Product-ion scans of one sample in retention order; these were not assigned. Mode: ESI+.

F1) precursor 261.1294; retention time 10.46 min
111.8780 : 2
144.1607 : 2
147.0805 : 2
164.0417 : 2
169.8078 : 2
175.0609 : 5
235.0947 : 3
239.9737 : 3
249.8506 : 3
261.1313 : 100

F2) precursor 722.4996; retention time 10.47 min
109.0984 : 15
222.2331 : 13
247.2000 : 16
577.5115 : 100
578.5152 : 31
579.5253 : 15
685.4363 : 18
718.5336 : 19
719.5358 : 16
720.9857 : 16

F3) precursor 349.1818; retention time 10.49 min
150.0929 : 7
160.1331 : 7
161.1318 : 7
200.1826 : 7
214.8882 : 9
219.1797 : 9
222.1265 : 7
347.0974 : 7
347.1270 : 7
349.1828 : 100

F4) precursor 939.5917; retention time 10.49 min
226.9476 : 17
250.9622 : 11
265.9700 : 10
527.3028 : 11
734.4661 : 16
735.4600 : 11
760.4951 : 20
780.4672 : 34
936.7421 : 14
939.5916 : 100

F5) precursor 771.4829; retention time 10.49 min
164.0164 : 9
195.0064 : 16
226.9495 : 33
362.9310 : 9
498.8986 : 14
500.8542 : 9
536.1981 : 9
578.5262 : 10
769.6169 : 12
771.4847 : 100

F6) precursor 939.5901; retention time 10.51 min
299.1317 : 8
381.3097 : 6
455.2315 : 8
699.5375 : 6
734.4692 : 9
780.4766 : 8
859.6340 : 7
871.5059 : 8
935.5829 : 7
939.5974 : 100

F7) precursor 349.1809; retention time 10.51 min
159.1202 : 5
160.1336 : 6
196.9724 : 5
221.0368 : 5
283.1826 : 5
332.9906 : 6
345.4132 : 5
347.1567 : 5
347.2106 : 5
349.1839 : 100

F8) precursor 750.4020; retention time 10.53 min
693.3497 : 3
695.3518 : 2
709.3817 : 100
710.3839 : 53
711.3809 : 54
712.3840 : 17
713.3828 : 3

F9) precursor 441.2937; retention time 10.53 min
141.1240 : 12
149.0978 : 12
304.9587 : 11
315.1469 : 10
339.1002 : 13
394.3384 : 11
439.2386 : 15
439.2925 : 11
439.3504 : 11
441.2945 : 100

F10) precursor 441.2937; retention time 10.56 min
70.9925 : 10
133.0869 : 10
203.0281 : 10
272.9440 : 8
351.1955 : 10
384.7409 : 9
425.1823 : 10
438.2383 : 11
439.2781 : 11
441.2965 : 100

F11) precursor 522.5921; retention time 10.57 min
173.0780 : 8
270.2815 : 12
280.1740 : 7
283.2611 : 16
321.6909 : 8
337.0983 : 10
355.2267 : 8
393.1543 : 10
519.2925 : 7
522.5958 : 100

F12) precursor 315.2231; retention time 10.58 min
132.9216 : 10
134.1772 : 8
160.1083 : 7
172.8502 : 8
174.0636 : 9
175.0624 : 11
279.2454 : 11
283.1660 : 8
313.2052 : 21
315.2243 : 100

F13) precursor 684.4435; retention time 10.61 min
135.0126 : 23
218.9678 : 21
224.9827 : 23
521.4575 : 24
547.4712 : 85
548.4733 : 25
549.4918 : 25
619.3871 : 23
682.3611 : 26
684.4369 : 100

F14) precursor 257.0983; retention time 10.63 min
154.0882 : 8
157.8177 : 8
175.0653 : 16
187.0575 : 9
214.1425 : 8
235.7302 : 8
239.1442 : 9
255.1402 : 8
255.2551 : 9
257.0990 : 100

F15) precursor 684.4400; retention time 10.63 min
142.0592 : 15
271.0731 : 18
341.3095 : 15
547.4702 : 73
601.3029 : 14
613.3488 : 14
664.4652 : 17
681.4247 : 29
682.4376 : 23
684.4417 : 100

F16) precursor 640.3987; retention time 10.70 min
210.0990 : 9
240.1125 : 13
241.1183 : 16
276.2843 : 9
326.7140 : 9
636.4203 : 9
637.5484 : 8
638.3837 : 15
638.4472 : 10
640.4044 : 100

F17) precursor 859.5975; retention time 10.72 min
133.0549 : 2
226.9541 : 3
315.1610 : 3
441.2973 : 100
442.3012 : 24
443.2982 : 6

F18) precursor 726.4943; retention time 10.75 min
135.0031 : 22
164.0115 : 16
306.0234 : 16
309.1831 : 16
441.3010 : 23
563.5042 : 16
657.3587 : 16
686.4373 : 23
722.5215 : 20
726.5035 : 100

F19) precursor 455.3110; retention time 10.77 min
147.1159 : 100
149.1319 : 37
232.1302 : 43
347.1019 : 37
403.1673 : 33
429.2785 : 33
434.1950 : 91
445.2847 : 43
453.2205 : 36
453.2503 : 68

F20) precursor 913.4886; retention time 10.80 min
415.1783 : 10
432.1916 : 7
778.4575 : 12
780.4503 : 8
812.4460 : 30
813.4501 : 26
814.4440 : 10
815.4542 : 10
816.4486 : 7
913.4984 : 100

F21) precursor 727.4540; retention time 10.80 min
164.0088 : 12
282.1792 : 7
413.2052 : 10
442.2877 : 9
563.5076 : 8
564.5024 : 8
685.4308 : 20
686.4463 : 13
723.4235 : 7
727.4600 : 100

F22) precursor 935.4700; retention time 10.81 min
226.9527 : 80
317.2241 : 31
415.1747 : 63
471.2362 : 35
489.3884 : 30
553.9226 : 32
563.6353 : 32
614.2981 : 33
760.4772 : 30
935.4789 : 100

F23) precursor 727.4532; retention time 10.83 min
120.9648 : 8
158.9589 : 9
164.0054 : 13
441.2951 : 9
497.8280 : 8
563.5038 : 23
685.4327 : 31
718.9597 : 8
725.8302 : 10
727.4593 : 100

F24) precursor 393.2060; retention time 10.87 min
91.9517 : 7
139.1271 : 6
149.9109 : 5
149.9572 : 5
209.0923 : 5
257.9269 : 6
299.1500 : 6
373.1991 : 5
387.9449 : 5
393.2094 : 100

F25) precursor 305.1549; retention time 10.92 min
61.9034 : 3
88.9991 : 4
102.0585 : 4
157.0990 : 4
159.1532 : 3
238.9586 : 5
289.1036 : 3
303.1046 : 10
303.1371 : 7
305.1577 : 100

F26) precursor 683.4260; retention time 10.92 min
122.1011 : 6
243.1135 : 8
325.0732 : 9
327.0706 : 11
381.1348 : 8
522.4634 : 7
547.4682 : 23
645.3769 : 6
681.4193 : 14
683.4337 : 100

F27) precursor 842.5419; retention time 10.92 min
168.0616 : 12
226.9507 : 15
248.0327 : 19
266.0407 : 100
267.0403 : 13
270.0166 : 11
577.5167 : 11
706.4269 : 13
709.3740 : 20
842.5522 : 69

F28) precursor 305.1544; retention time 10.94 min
84.9686 : 7
149.0204 : 7
175.0602 : 6
199.8767 : 5
211.9590 : 6
233.2324 : 6
260.1171 : 7
303.1100 : 12
303.1364 : 8
305.1583 : 100

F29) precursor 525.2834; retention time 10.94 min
130.8721 : 11
270.2775 : 16
271.2835 : 15
283.2567 : 16
480.5182 : 13
491.9146 : 11
522.5963 : 71
523.3090 : 12
523.6014 : 52
525.2888 : 100

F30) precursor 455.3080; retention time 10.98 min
143.0099 : 7
189.0153 : 7
190.8966 : 7
260.8079 : 7
381.4235 : 7
452.2155 : 6
452.5117 : 7
453.2092 : 8
453.2961 : 6
455.3142 : 100

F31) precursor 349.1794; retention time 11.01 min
133.0923 : 48
142.1219 : 45
160.1319 : 97
209.0471 : 66
218.1106 : 47
218.1769 : 46
273.2204 : 59
315.2445 : 52
347.1514 : 100
347.2587 : 55

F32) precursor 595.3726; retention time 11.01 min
99.9632 : 54
110.0179 : 68
117.0948 : 59
155.0649 : 57
241.0683 : 52
243.1209 : 52
304.9781 : 59
449.2852 : 58
525.2869 : 100
592.3763 : 57

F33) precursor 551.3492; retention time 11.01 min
122.0977 : 11
141.0609 : 10
158.9632 : 10
167.0771 : 10
171.0666 : 10
247.8377 : 10
306.0841 : 10
481.2618 : 21
495.4980 : 10
551.3536 : 100

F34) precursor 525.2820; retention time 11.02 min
252.8744 : 16
253.1535 : 9
270.2809 : 11
455.3047 : 10
522.5566 : 38
522.5992 : 43
523.4306 : 9
523.5632 : 11
523.5976 : 42
525.2883 : 100

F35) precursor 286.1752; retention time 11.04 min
73.9813 : 31
133.0535 : 58
136.1167 : 30
146.0607 : 31
174.0518 : 31
175.0639 : 100
186.0576 : 79
191.1753 : 36
258.1808 : 31
284.2050 : 37

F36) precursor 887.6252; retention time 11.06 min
117.0563 : 8
158.9719 : 7
225.1371 : 7
226.9562 : 11
238.2275 : 8
270.9778 : 10
455.3109 : 100
456.3153 : 32
884.6297 : 8
885.3263 : 9

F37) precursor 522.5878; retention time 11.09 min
44.9644 : 26
254.9776 : 26
270.9739 : 23
315.0048 : 25
385.1967 : 28
386.9169 : 26
434.2515 : 26
455.3184 : 100
503.3186 : 29
517.4306 : 25

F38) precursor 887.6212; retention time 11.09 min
270.0118 : 11
418.8782 : 11
454.4419 : 10
455.3128 : 100
456.3167 : 34
457.3259 : 13
469.3249 : 11
500.8682 : 10
748.4948 : 13
884.5613 : 12

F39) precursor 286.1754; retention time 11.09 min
133.0879 : 34
155.0715 : 25
166.9822 : 27
175.0652 : 68
176.0677 : 24
184.0756 : 28
186.0542 : 100
188.0710 : 44
239.1540 : 24
243.8013 : 30

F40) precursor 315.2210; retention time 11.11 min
120.1482 : 7
146.1084 : 7
176.0733 : 8
190.0457 : 7
256.2240 : 9
256.7657 : 8
271.1337 : 8
296.3316 : 8
313.2143 : 16
315.2245 : 100

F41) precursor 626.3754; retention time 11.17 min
136.0737 : 33
169.0885 : 32
211.1080 : 30
212.1176 : 45
231.0916 : 76
240.1149 : 31
241.1206 : 68
242.1293 : 72
623.3763 : 100
624.3736 : 98

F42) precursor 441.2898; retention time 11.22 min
218.1281 : 40
293.0973 : 34
351.1936 : 28
353.3560 : 31
438.2346 : 100
438.7176 : 31
439.0946 : 29
439.2366 : 66
439.2645 : 48
439.3091 : 32

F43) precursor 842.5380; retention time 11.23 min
248.0281 : 16
266.0401 : 100
267.0437 : 11
430.9214 : 12
577.5132 : 18
578.5239 : 11
771.5111 : 11
839.5573 : 18
840.5329 : 22
842.5445 : 25

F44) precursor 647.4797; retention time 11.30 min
135.0057 : 74
197.9780 : 78
235.0454 : 71
292.2095 : 71
331.0755 : 74
347.1819 : 94
644.4117 : 87
644.5800 : 100
645.3784 : 90
645.4696 : 100

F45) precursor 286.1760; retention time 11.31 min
132.0846 : 53
146.0682 : 50
155.1459 : 42
167.1366 : 53
171.1086 : 44
176.0685 : 43
186.0545 : 70
188.0702 : 42
239.1586 : 47
284.3298 : 100

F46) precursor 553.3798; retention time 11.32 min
228.1415 : 8
297.3371 : 8
309.1942 : 8
311.2992 : 9
313.1841 : 12
469.3229 : 8
479.2619 : 8
550.6269 : 46
551.3582 : 100
551.6324 : 58

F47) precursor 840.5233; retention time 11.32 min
168.0629 : 16
226.9521 : 27
248.0304 : 25
266.0421 : 100
267.0426 : 29
577.5240 : 14
634.8787 : 19
680.6210 : 13
732.4495 : 14
774.4974 : 14

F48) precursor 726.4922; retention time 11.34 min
120.9660 : 36
164.0060 : 46
233.2182 : 28
585.4866 : 27
589.5171 : 48
591.5255 : 29
685.4368 : 85
686.4409 : 40
722.5040 : 25
726.4987 : 100

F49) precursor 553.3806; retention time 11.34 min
217.8168 : 9
270.2693 : 10
311.2940 : 10
313.1867 : 14
315.1810 : 9
508.5397 : 14
550.6277 : 76
551.3544 : 100
551.6318 : 33
553.3871 : 53

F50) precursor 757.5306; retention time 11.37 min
184.0720 : 8
488.8712 : 4
696.3521 : 8
697.3571 : 4
711.3746 : 8
712.3781 : 100
713.3831 : 49
714.3820 : 19
755.4498 : 7
757.5394 : 25

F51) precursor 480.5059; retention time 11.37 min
184.0858 : 23
209.0438 : 21
292.3071 : 20
397.1429 : 30
406.7568 : 21
441.2937 : 38
442.3014 : 41
477.2105 : 24
477.2892 : 22
480.5129 : 100

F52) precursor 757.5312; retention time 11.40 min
158.9651 : 4
184.0711 : 5
696.3540 : 11
711.3821 : 14
712.3805 : 100
713.3842 : 54
714.3893 : 20
753.4050 : 6
755.4534 : 5
757.5399 : 15

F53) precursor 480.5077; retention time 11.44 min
228.2320 : 6
256.2656 : 10
257.2684 : 7
351.2346 : 4
411.2278 : 3
415.2687 : 3
442.3000 : 7
477.2837 : 3
478.4962 : 3
480.5138 : 100

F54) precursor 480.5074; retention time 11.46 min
141.1319 : 3
228.2305 : 2
256.2644 : 9
257.2673 : 2
390.1201 : 2
441.2975 : 8
442.2939 : 2
477.3061 : 3
478.7833 : 2
480.5139 : 100

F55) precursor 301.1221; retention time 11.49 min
113.1008 : 11
121.0988 : 8
122.0795 : 7
221.9887 : 7
259.1689 : 9
276.8016 : 8
283.1757 : 7
299.1128 : 9
299.2209 : 16
301.1257 : 100

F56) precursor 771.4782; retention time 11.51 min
158.9671 : 9
226.9528 : 22
288.1968 : 29
289.2028 : 14
290.2105 : 9
430.9128 : 9
498.9019 : 20
566.8846 : 13
769.8562 : 9
771.4877 : 100

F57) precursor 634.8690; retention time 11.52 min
158.9628 : 70
220.0836 : 30
226.9490 : 60
231.0876 : 32
240.1108 : 100
362.9250 : 45
430.9130 : 44
569.3152 : 39
618.4130 : 32
632.4418 : 55

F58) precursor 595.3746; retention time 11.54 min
70.0237 : 7
226.9489 : 15
231.0896 : 7
309.3332 : 10
456.8487 : 7
461.4491 : 7
522.1332 : 7
525.2927 : 9
593.3048 : 12
595.3830 : 100

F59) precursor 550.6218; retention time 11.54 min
171.0611 : 9
227.9485 : 9
270.2755 : 10
283.2779 : 9
298.3433 : 13
313.1819 : 12
481.2663 : 15
508.5400 : 16
522.6016 : 9
550.6271 : 100

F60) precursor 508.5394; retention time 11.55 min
258.2631 : 36
276.1531 : 42
304.9638 : 45
441.2958 : 48
459.2249 : 35
469.3203 : 73
480.5262 : 45
481.5183 : 48
506.5212 : 36
508.5466 : 100

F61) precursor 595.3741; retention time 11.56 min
113.0585 : 7
255.9341 : 7
261.1265 : 7
331.1613 : 8
467.3364 : 7
504.7707 : 7
525.2937 : 14
579.5070 : 7
593.4279 : 7
595.3797 : 100

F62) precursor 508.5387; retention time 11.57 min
155.0693 : 20
156.0562 : 18
187.0974 : 20
256.2557 : 20
257.1388 : 19
371.1577 : 17
437.2358 : 18
480.5146 : 23
481.5196 : 23
508.5427 : 100

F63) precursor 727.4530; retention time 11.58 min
164.0092 : 11
247.8345 : 9
353.3036 : 14
563.5034 : 9
589.5201 : 41
685.4320 : 17
686.4302 : 14
687.4368 : 10
724.4379 : 13
727.4596 : 100

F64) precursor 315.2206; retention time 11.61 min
123.0822 : 9
151.0564 : 8
175.0626 : 13
186.0542 : 8
188.0691 : 7
194.0028 : 10
195.1185 : 7
200.0663 : 9
313.2124 : 11
315.2253 : 100

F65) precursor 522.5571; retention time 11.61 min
191.1477 : 5
239.1416 : 5
254.1203 : 5
256.2601 : 4
270.3224 : 12
326.9608 : 5
480.5143 : 100
480.6714 : 5
481.5201 : 31
522.5640 : 54

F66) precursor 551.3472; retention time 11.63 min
266.2870 : 11
270.2825 : 26
283.2675 : 15
298.3120 : 10
311.2943 : 20
481.2650 : 29
482.2846 : 8
547.4121 : 11
549.4738 : 9
551.3549 : 100

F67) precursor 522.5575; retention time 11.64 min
228.2282 : 10
256.2608 : 8
260.1728 : 5
270.2783 : 5
347.7604 : 5
480.5137 : 100
481.5202 : 27
519.4388 : 5
520.3232 : 6
522.5595 : 38

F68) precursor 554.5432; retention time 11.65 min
270.2789 : 10
283.2578 : 9
298.3080 : 6
311.2945 : 14
313.3029 : 7
551.3542 : 40
551.6299 : 25
552.3590 : 41
552.6368 : 10
554.5500 : 100

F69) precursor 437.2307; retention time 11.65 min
134.9995 : 6
151.0339 : 8
165.0127 : 6
172.1401 : 6
184.8919 : 6
275.1585 : 6
321.8670 : 7
354.4109 : 6
377.2118 : 6
437.2360 : 100

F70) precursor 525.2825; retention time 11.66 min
256.2637 : 7
480.5133 : 100
481.5190 : 31
482.5172 : 17
522.3777 : 6
522.5624 : 37
522.5974 : 23
523.5634 : 16
523.5967 : 23
525.2884 : 36

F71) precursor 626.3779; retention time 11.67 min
138.0777 : 4
231.0931 : 5
240.1143 : 11
241.1176 : 8
242.1272 : 8
385.2643 : 5
623.3702 : 6
623.5162 : 5
624.3740 : 13
626.3843 : 100

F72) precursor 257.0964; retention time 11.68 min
132.8212 : 6
147.0669 : 11
175.0581 : 5
199.9952 : 7
225.0703 : 5
226.9129 : 6
239.0083 : 5
250.0126 : 6
255.1417 : 12
257.0991 : 100

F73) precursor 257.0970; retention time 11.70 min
143.0743 : 8
184.1099 : 7
186.0670 : 8
189.0783 : 8
213.0703 : 8
225.1450 : 8
239.1264 : 8
239.1652 : 7
255.1609 : 9
257.0987 : 100

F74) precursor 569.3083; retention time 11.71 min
158.9632 : 16
226.9500 : 25
283.2674 : 11
362.9290 : 17
430.9114 : 12
522.5684 : 10
555.5555 : 10
566.3785 : 10
566.4655 : 10
569.3135 : 100

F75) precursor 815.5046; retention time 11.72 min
75.0770 : 8
97.1051 : 9
226.9443 : 13
248.0285 : 8
575.5017 : 38
576.5058 : 11
577.5135 : 10
802.1990 : 10
811.5781 : 9
815.5096 : 100

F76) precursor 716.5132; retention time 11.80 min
163.1509 : 15
226.9509 : 12
246.1039 : 27
280.2638 : 23
575.5048 : 100
576.5009 : 40
712.4238 : 15
712.4844 : 15
714.4941 : 24
716.5215 : 41

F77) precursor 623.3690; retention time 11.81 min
185.1035 : 27
195.0904 : 24
210.1038 : 24
231.0926 : 30
232.0956 : 25
240.1151 : 100
241.1212 : 65
385.2641 : 32
421.2033 : 31
621.5593 : 26

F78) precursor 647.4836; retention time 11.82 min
121.0483 : 7
158.9604 : 6
215.1493 : 7
236.9887 : 6
270.9763 : 12
347.1757 : 6
506.3543 : 6
644.4583 : 6
645.3929 : 8
647.4917 : 100

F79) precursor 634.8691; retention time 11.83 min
158.9627 : 31
226.0950 : 31
226.9513 : 69
231.0891 : 34
240.1128 : 63
338.1529 : 30
362.9297 : 100
430.9202 : 71
510.2249 : 33
569.3219 : 31

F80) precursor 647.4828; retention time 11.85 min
158.9669 : 7
332.2122 : 6
389.2520 : 9
416.2909 : 6
447.9161 : 7
519.3589 : 6
644.4106 : 6
644.4562 : 10
645.3785 : 8
647.4917 : 100

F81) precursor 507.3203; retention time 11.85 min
139.0734 : 70
214.2660 : 67
263.1497 : 67
265.9621 : 95
312.3256 : 65
331.0092 : 69
347.1789 : 70
437.2337 : 100
438.1899 : 62
438.2393 : 68

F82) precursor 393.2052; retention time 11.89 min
122.0991 : 4
150.0280 : 4
173.0811 : 4
236.8384 : 4
240.1602 : 4
242.1749 : 4
257.0787 : 4
356.8611 : 4
391.1980 : 4
393.2096 : 100

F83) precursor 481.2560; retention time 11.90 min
236.7986 : 6
242.1161 : 5
249.0916 : 7
249.7830 : 5
293.3249 : 6
441.2953 : 19
446.2818 : 6
479.2607 : 8
479.3686 : 7
481.2609 : 100

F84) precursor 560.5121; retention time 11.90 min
188.1028 : 24
226.9549 : 24
227.9603 : 24
377.1382 : 24
437.0322 : 24
508.4066 : 23
515.3080 : 26
557.3149 : 48
557.4112 : 30
560.5190 : 100

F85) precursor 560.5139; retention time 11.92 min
218.1158 : 15
280.2715 : 16
501.4228 : 14
528.3526 : 15
533.5427 : 14
547.3392 : 19
557.1556 : 14
557.5878 : 16
558.5121 : 17
560.5188 : 100

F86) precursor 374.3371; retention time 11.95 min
94.0664 : 9
105.0718 : 9
192.1385 : 21
218.1776 : 10
327.1935 : 9
333.7296 : 13
337.0602 : 9
342.2086 : 10
372.1585 : 10
374.3417 : 100

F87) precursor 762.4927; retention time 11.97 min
167.9827 : 27
184.0747 : 24
205.2006 : 12
247.2018 : 15
327.2270 : 24
343.8894 : 13
415.2155 : 16
478.2378 : 20
760.4839 : 47
762.5010 : 100

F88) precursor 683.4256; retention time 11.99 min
136.1207 : 6
158.9653 : 6
270.1054 : 6
355.0709 : 7
381.1470 : 6
405.7377 : 6
567.3514 : 6
594.0235 : 6
681.4145 : 19
683.4327 : 100

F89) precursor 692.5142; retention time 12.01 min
282.2808 : 8
311.2910 : 4
313.2757 : 4
549.4846 : 7
550.4879 : 6
551.5021 : 100
552.5044 : 44
553.5034 : 8
690.5018 : 5
692.5211 : 23

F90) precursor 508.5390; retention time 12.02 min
242.2879 : 4
256.2613 : 8
284.2848 : 5
422.1691 : 4
437.2383 : 7
438.2381 : 6
441.2950 : 5
471.3879 : 4
506.5444 : 5
508.5435 : 100

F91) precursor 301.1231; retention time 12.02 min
95.1075 : 8
146.0571 : 7
152.8807 : 7
171.0297 : 9
210.9062 : 8
261.0683 : 7
283.1739 : 11
284.1757 : 7
298.3447 : 9
301.1259 : 100

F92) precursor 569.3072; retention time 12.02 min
158.9613 : 70
226.9525 : 100
266.9654 : 40
311.2924 : 40
362.9213 : 47
371.9779 : 43
430.9059 : 61
522.5646 : 53
566.3606 : 55
567.2977 : 44

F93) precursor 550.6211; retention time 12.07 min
270.2791 : 31
283.2660 : 21
311.2958 : 28
358.6975 : 11
481.2607 : 20
483.7891 : 11
508.5443 : 24
509.5458 : 19
547.3406 : 11
550.6284 : 100

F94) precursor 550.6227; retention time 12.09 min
102.0949 : 10
270.2788 : 31
274.0967 : 9
283.2596 : 13
298.3431 : 11
311.2961 : 16
482.2603 : 18
508.5433 : 62
546.7593 : 9
550.6293 : 100

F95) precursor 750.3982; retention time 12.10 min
693.3472 : 7
709.3792 : 100
710.3834 : 37
711.3795 : 48
712.3817 : 17
713.3831 : 3
750.4047 : 2

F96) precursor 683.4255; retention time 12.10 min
382.1369 : 7
429.0830 : 14
431.0787 : 8
496.2819 : 9
613.3419 : 13
617.5085 : 13
618.5194 : 7
679.4570 : 6
681.4185 : 11
683.4318 : 100

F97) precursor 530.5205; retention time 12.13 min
157.0517 : 9
158.9551 : 7
254.1381 : 8
363.1629 : 12
377.2305 : 8
408.0411 : 8
459.2664 : 9
527.2877 : 7
528.2911 : 8
530.5228 : 100

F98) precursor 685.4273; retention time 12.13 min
281.0579 : 7
601.5635 : 8
617.5023 : 29
618.5192 : 9
654.3560 : 9
682.4249 : 10
683.3598 : 11
683.4349 : 84
683.6221 : 14
685.4346 : 100

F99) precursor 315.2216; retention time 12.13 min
87.9604 : 6
150.0961 : 6
155.0657 : 6
219.2514 : 8
240.1538 : 7
243.9677 : 6
312.2967 : 6
313.1328 : 11
313.2750 : 6
315.2253 : 100

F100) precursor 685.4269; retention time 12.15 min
429.0889 : 3
547.4695 : 4
617.5117 : 16
664.4584 : 4
665.4952 : 3
666.4657 : 4
683.3779 : 6
683.4341 : 43
683.5149 : 5
685.4358 : 100

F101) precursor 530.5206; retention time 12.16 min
360.2109 : 5
374.8391 : 6
394.3445 : 5
403.1572 : 5
439.7657 : 5
454.0376 : 5
527.2814 : 9
527.4188 : 6
528.4810 : 6
530.5256 : 100

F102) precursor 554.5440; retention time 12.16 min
270.2804 : 31
311.2956 : 40
312.2972 : 14
508.5470 : 45
509.5534 : 13
550.6260 : 14
551.3544 : 55
551.6346 : 43
552.3602 : 22
554.5515 : 100

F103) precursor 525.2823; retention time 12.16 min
90.9794 : 18
235.1209 : 17
254.2434 : 17
298.3080 : 19
373.1576 : 17
522.5920 : 100
523.2557 : 22
523.3100 : 25
523.4135 : 26
523.5933 : 50

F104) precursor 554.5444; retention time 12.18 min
270.2790 : 49
271.2823 : 17
311.2948 : 31
508.5458 : 60
551.3557 : 53
551.4644 : 34
551.6300 : 25
552.3605 : 24
552.4664 : 18
554.5510 : 100

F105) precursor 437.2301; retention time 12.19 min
164.1500 : 6
231.0804 : 8
251.0049 : 6
261.1522 : 6
271.2580 : 7
301.1707 : 7
369.2127 : 5
403.2010 : 7
434.2583 : 6
437.2341 : 100

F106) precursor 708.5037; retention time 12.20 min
439.2025 : 20
495.2651 : 65
496.2689 : 25
551.3288 : 50
552.3330 : 19
607.3906 : 13
608.3902 : 11
663.4547 : 74
664.4576 : 40
708.5129 : 100

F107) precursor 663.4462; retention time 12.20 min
383.1404 : 20
439.2037 : 80
440.2063 : 27
495.2666 : 100
496.2682 : 50
552.3372 : 19
607.3889 : 39
608.4025 : 17
661.5015 : 26
663.4522 : 100

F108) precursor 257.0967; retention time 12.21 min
71.9381 : 6
113.0881 : 7
175.0751 : 8
180.8390 : 7
192.0726 : 6
208.1099 : 7
238.1143 : 7
239.1516 : 6
255.2151 : 6
257.0995 : 100

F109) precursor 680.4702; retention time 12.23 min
439.2028 : 39
440.2085 : 13
495.2662 : 98
496.2679 : 38
551.3292 : 40
552.3309 : 17
607.3884 : 19
663.4539 : 100
664.4557 : 47
665.4617 : 16

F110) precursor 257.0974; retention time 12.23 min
86.0988 : 9
192.0809 : 7
198.1202 : 7
231.0896 : 14
239.1437 : 6
239.1687 : 7
241.1792 : 6
255.1504 : 12
255.1898 : 9
257.1001 : 100

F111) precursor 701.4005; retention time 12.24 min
94.0665 : 11
158.9680 : 10
226.9550 : 10
284.1325 : 9
288.2155 : 9
430.9154 : 15
430.9518 : 12
674.3380 : 9
699.4850 : 21
701.4104 : 100

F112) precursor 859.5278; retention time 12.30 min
201.0748 : 82
253.1788 : 13
257.0973 : 27
265.9690 : 13
270.0101 : 31
436.1934 : 12
467.3112 : 12
608.2801 : 16
791.6006 : 12
859.5386 : 100

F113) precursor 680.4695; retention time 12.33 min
173.0789 : 24
383.1396 : 24
439.2014 : 64
440.2105 : 35
441.2028 : 34
495.2659 : 100
663.4528 : 71
664.4611 : 91
677.4454 : 22
678.4677 : 43

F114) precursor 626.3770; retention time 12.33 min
108.0813 : 32
122.0984 : 100
286.8561 : 37
439.2039 : 61
509.5481 : 33
607.3880 : 75
608.3995 : 31
623.3803 : 97
624.3831 : 68
624.6272 : 42

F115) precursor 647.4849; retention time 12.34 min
130.0636 : 12
247.8283 : 12
409.2654 : 12
495.2845 : 16
534.3535 : 15
611.3462 : 12
612.4192 : 17
644.3936 : 17
645.4984 : 13
647.4919 : 100

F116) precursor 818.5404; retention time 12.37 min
249.0326 : 15
311.2554 : 13
339.2839 : 19
370.7788 : 15
575.4990 : 99
576.5054 : 30
577.5156 : 25
815.5087 : 100
816.5131 : 80
818.5486 : 42

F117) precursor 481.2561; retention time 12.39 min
233.2878 : 9
289.0911 : 8
297.0791 : 7
363.6633 : 7
411.7201 : 7
441.2994 : 22
442.3026 : 10
474.3006 : 7
478.1608 : 9
481.2627 : 100

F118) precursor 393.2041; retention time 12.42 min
111.1203 : 72
213.1314 : 74
215.0938 : 100
240.9411 : 60
280.8148 : 76
327.2007 : 79
339.1457 : 64
375.8989 : 78
376.0841 : 95
390.2454 : 67

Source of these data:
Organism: Pseudomonas
MS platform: maXis
Preparation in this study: Bacterial cultures extracted with ethyl acetate or methanol; LC-MS on a maXis qTOF.
Extract: ethyl acetate
Dataset: Pseudomonas Isolates HumanLung CF
Accession: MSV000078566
